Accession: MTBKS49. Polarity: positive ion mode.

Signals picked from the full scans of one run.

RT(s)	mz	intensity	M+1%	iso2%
221	433.110	4.0e2	25	-
221	197.049	2.9e2	8	-
228	456.148	1.9e2	-	-
229	469.157	1.7e2	36	-
229	330.027	6.2e2	20	57
231	534.994	1.1e3	-	-
232	399.117	1.1e3	25	11
232	160.073	9.3e2	-	-
232	237.066	7.9e2	-	-
232	536.992	5.3e2	26	29
232	319.141	4.0e2	30	-
232	532.998	1.9e2	27	-
232	334.014	1.9e2	-	-
232	161.079	1.7e2	-	-
237	207.136	5.5e2	-	-
243	115.964	3.7e2	-	-
246	382.140	3.1e2	-	-
246	337.077	2.0e2	-	-
246	554.172	2.7e2	-	-
246	303.139	1.8e2	-	-
246	218.100	1.7e2	-	-
247	172.095	3.8e2	-	-
248	193.046	7.3e2	16	-
248	380.024	2.2e2	-	-
251	237.185	1.6e2	-	-
252	235.628	4.8e2	-	-
252	235.548	3.3e2	-	-
252	235.968	1.6e2	-	-
253	595.162	1.4e3	30	8
253	701.179	5.3e2	39	50
253	512.146	2.4e2	-	-
253	231.048	2.3e2	-	-
253	381.047	2.3e2	-	-
253	698.165	1.8e2	-	-
253	433.110	1.7e2	-	-
253	127.039	1.6e2	-	-
253	379.050	4.9e2	-	-
253	345.113	2.0e2	-	-
253	340.157	1.8e2	-	-
265	383.140	1.1e3	42	8
265	160.044	2.1e2	-	-
265	365.114	1.8e2	-	-
265	206.079	1.7e2	-	-
269	207.137	3.2e2	-	-
272	530.057	2.5e2	32	48
273	579.167	2.4e3	32	8
273	433.109	1.2e3	28	-
273	347.164	2.6e2	19	-
283	346.997	3.9e2	-	-
283	348.992	2.1e2	-	-
285	355.116	2.1e2	26	-
289	903.149	2.4e2	46	41
289	395.031	2.6e2	-	-
290	737.082	4.4e3	33	48
290	319.026	3.8e2	-	-
290	805.130	3.6e2	-	-
290	730.081	3.1e2	-	-
290	681.165	2.5e2	-	-
290	373.072	2.0e2	-	-
290	771.098	1.9e2	-	-
290	207.047	2.1e3	-	-
290	1077.165	2.0e3	49	53
290	340.072	1.3e3	-	-
290	208.068	1.1e3	20	-
290	647.122	1.0e3	36	12
290	225.072	9.0e2	-	-
290	735.084	8.1e2	46	-
290	207.484	7.1e2	-	-
290	341.081	7.1e2	20	-
290	394.038	6.9e2	-	-
290	1075.165	6.6e2	56	-
290	363.064	6.6e2	23	-
290	703.146	6.0e2	33	19
290	1417.248	6.0e2	55	57
290	339.067	5.9e2	-	-
290	175.037	5.6e2	16	-
290	323.071	5.5e2	-	-
290	207.408	5.4e2	-	-
290	207.980	5.3e2	-	-
290	208.395	3.5e2	-	-
290	1070.162	3.2e2	57	32
290	207.803	2.5e2	-	-
290	603.060	2.0e2	-	-
290	679.147	1.7e2	-	-
290	226.080	1.7e2	-	-
291	353.013	4.2e2	-	-
291	655.214	2.1e2	-	-
291	325.056	2.1e2	-	-
291	438.029	4.9e2	22	47
292	231.974	3.3e2	-	-
292	763.158	2.0e2	41	-
294	182.189	3.8e2	18	-
294	207.052	2.0e3	-	-
295	737.082	5.5e3	34	49
295	397.000	1.6e3	22	48
295	735.084	1.0e3	45	-
295	363.065	7.2e2	16	-
295	730.080	7.0e2	47	20
295	358.110	5.0e2	21	-
295	531.026	4.1e2	22	37
